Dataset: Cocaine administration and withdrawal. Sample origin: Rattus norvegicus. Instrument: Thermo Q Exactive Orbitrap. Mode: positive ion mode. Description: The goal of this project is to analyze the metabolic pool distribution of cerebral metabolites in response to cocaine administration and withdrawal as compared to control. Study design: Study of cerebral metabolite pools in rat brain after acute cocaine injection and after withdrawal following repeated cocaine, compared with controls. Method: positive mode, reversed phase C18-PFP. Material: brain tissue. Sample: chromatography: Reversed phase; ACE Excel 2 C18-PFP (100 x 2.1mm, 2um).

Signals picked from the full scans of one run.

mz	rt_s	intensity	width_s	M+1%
150.1	67	9.8e6	2	7
198.1	67	4.6e5	2	15
102.2	67	2.6e5	20	-
300.9	67	1.4e5	2	-
297.7	67	2.8e5	1	30
149.0	68	1.6e6	2	-
990.9	68	3.9e5	3	44
316.9	68	1.6e5	2	24
131.2	68	1.5e5	3	-
180.9	68	1.4e5	2	-
280.1	68	3.3e6	2	12
137.1	68	2.7e6	2	6
166.0	68	8.3e5	4	9
247.2	68	4.9e5	2	15
123.1	68	2.7e5	2	-
230.2	68	1.8e5	2	17
114.2	69	6.5e5	2	11
139.0	69	2.2e5	3	-
282.2	73	1.2e5	2	-
666.5	74	1.3e5	3	22
316.2	74	4.2e5	2	18
658.0	74	2.2e5	2	19
738.9	74	2.9e5	3	56
747.6	74	2.5e5	2	-
346.2	74	1.3e5	2	19
820.0	75	3.0e5	2	77
828.8	75	2.9e5	2	26
896.5	75	1.3e5	2	21
895.9	75	1.1e5	2	-
153.1	76	2.1e6	2	7
305.0	76	2.9e5	2	-
202.2	76	2.6e5	2	17
972.2	76	1.9e5	2	34
900.9	76	1.4e5	3	-
901.5	76	1.3e5	3	24
977.1	76	1.1e5	2	36
259.0	76	3.5e5	3	11
124.2	77	6.6e5	3	-
107.2	77	4.0e5	3	-
139.0	77	3.6e5	3	8
312.1	77	3.5e5	3	17
221.1	77	1.9e5	2	-
281.9	77	1.8e5	2	-
391.0	77	1.4e5	2	21
225.1	77	1.7e6	2	11
223.1	77	1.4e5	2	-
332.1	77	1.2e5	4	20
330.8	77	1.1e5	2	-
130.1	77	8.3e5	2	-
241.2	77	2.6e5	11	18
147.0	77	2.3e5	2	-
353.7	77	1.4e5	2	17
162.0	78	2.1e5	2	-
288.8	78	1.4e5	2	-
233.2	79	3.7e5	2	12
429.1	79	1.9e5	3	-
374.2	79	1.5e5	2	-
186.2	79	6.2e6	2	9
429.8	79	8.2e5	2	20
185.4	79	3.5e5	3	-
673.4	79	2.8e5	2	-
375.0	79	1.4e5	2	-
371.0	79	1.2e5	2	17
182.2	80	6.6e5	2	12
488.7	80	4.6e5	2	12
190.1	80	1.6e5	2	-
425.7	80	1.1e5	2	22
245.1	80	1.4e6	2	12
326.1	81	1.7e5	2	21
118.2	81	6.9e5	2	-
196.1	82	6.5e5	2	12
174.2	82	1.6e5	2	-
151.0	82	1.2e5	3	-
119.1	82	3.4e5	2	13
136.1	82	1.4e5	2	-
238.1	83	7.2e5	2	13
181.1	83	1.7e5	4	-
364.2	83	1.3e5	5	34
386.0	84	2.3e5	2	-
164.1	84	2.3e5	2	18
260.2	84	1.4e5	2	25
145.2	84	1.6e5	17	-
152.1	85	1.3e5	2	-
175.2	85	1.1e5	2	-
135.1	85	1.5e5	2	-
346.1	86	1.2e5	3	-
132.1	87	5.8e7	2	5
262.8	87	2.4e6	2	13
262.0	87	3.0e5	2	-
538.0	87	2.4e5	2	27
86.3	87	2.3e5	2	14
191.8	87	1.2e5	2	-
223.9	87	1.2e5	2	-
252.1	87	3.2e5	2	14
276.1	87	1.5e5	3	18
284.0	89	7.6e5	2	15
269.0	89	1.6e6	2	14
536.8	89	1.0e6	2	26
551.9	89	3.0e5	1	28
551.2	89	1.3e5	1	-
135.1	89	2.2e7	2	7
399.8	89	1.6e6	2	20
402.8	89	1.2e6	2	18
399.0	89	3.6e5	2	-
89.3	89	1.1e5	2	-
265.9	90	9.9e5	2	16
265.2	90	3.3e5	3	-
132.2	90	4.4e7	2	6
262.8	90	1.9e6	2	10
86.3	90	1.8e5	3	-
262.2	90	3.3e5	2	-
96.2	91	1.9e5	5	-
510.1	91	1.1e5	2	15
159.1	93	3.4e5	2	13
126.1	93	2.2e5	2	-
212.1	95	1.5e5	2	-
194.2	95	1.2e5	2	-
294.1	95	3.3e6	2	15
180.2	95	6.8e5	2	16
371.1	96	5.1e5	2	19
288.1	96	2.0e5	3	20
285.0	97	2.5e5	2	14
162.1	98	2.1e5	2	-
183.1	98	1.8e5	2	-
198.1	100	2.4e5	2	23
285.1	100	1.7e5	2	-
133.2	103	1.4e5	3	-
209.1	103	6.8e6	2	10
298.0	103	2.3e5	2	12
243.3	103	1.3e5	2	-
416.8	103	1.2e5	3	-
282.9	105	1.3e5	2	16
186.1	108	1.4e5	19	-
174.2	110	1.8e7	2	9
347.0	110	4.6e5	2	25
346.2	110	1.8e5	2	-
360.1	110	1.5e5	2	-
338.9	110	3.9e5	1	24
247.2	110	2.1e5	2	15
166.1	111	4.5e7	2	9
120.2	111	1.7e5	2	-
330.9	112	1.7e6	3	26
225.1	112	1.7e5	3	-
198.1	112	3.1e6	2	10
328.1	114	2.2e6	3	15
360.1	114	1.6e5	2	26
520.0	117	2.9e5	2	26
269.1	117	2.2e5	2	15
189.1	117	1.2e5	2	-
196.0	117	3.0e5	3	-
133.1	118	1.4e5	3	-
150.1	118	1.1e5	2	-
220.1	120	3.1e6	2	11
438.6	120	2.3e5	2	-
460.9	120	1.1e5	2	20
384.1	120	8.2e5	2	17
602.4	120	1.2e5	1	27
374.3	121	1.5e5	3	-
358.0	122	2.2e6	2	18
374.9	122	1.1e6	2	19
714.9	122	7.1e5	2	41
357.4	122	3.7e5	3	-
316.3	122	1.4e5	2	15
189.1	123	1.6e5	2	13
342.0	123	1.1e5	2	17
418.0	123	2.2e5	3	43
438.8	124	1.7e5	2	-
625.1	126	1.5e5	5	51
469.4	126	4.4e5	2	-
625.4	126	3.4e5	3	-
186.1	126	1.7e5	18	-
375.7	126	1.2e5	3	-
403.1	127	1.3e5	2	23
357.9	127	2.6e5	2	18
162.1	127	1.3e5	2	-
316.1	128	5.4e5	2	16
367.1	130	7.0e5	2	22
210.2	131	1.3e7	2	12
209.4	131	1.8e6	2	-
419.0	131	4.8e5	2	26
404.9	131	1.7e5	2	28
413.9	131	5.9e5	2	28
196.1	131	5.1e5	2	-
96.0	131	2.2e5	2	-
399.9	131	2.7e5	2	-
399.3	131	1.2e5	2	-
819.3	131	1.1e5	3	-
205.1	132	3.3e7	2	11
408.9	132	1.9e6	2	26
188.2	132	1.8e5	2	17
816.7	132	1.8e5	1	-
471.9	132	1.2e5	2	11
288.2	132	1.8e5	2	20
256.0	133	4.0e5	2	14
465.0	135	2.1e5	2	10
316.2	136	1.2e5	2	21
96.0	137	2.5e5	7	-
459.6	137	2.7e5	3	-
612.2	137	1.4e5	3	8
367.9	137	1.3e5	3	-
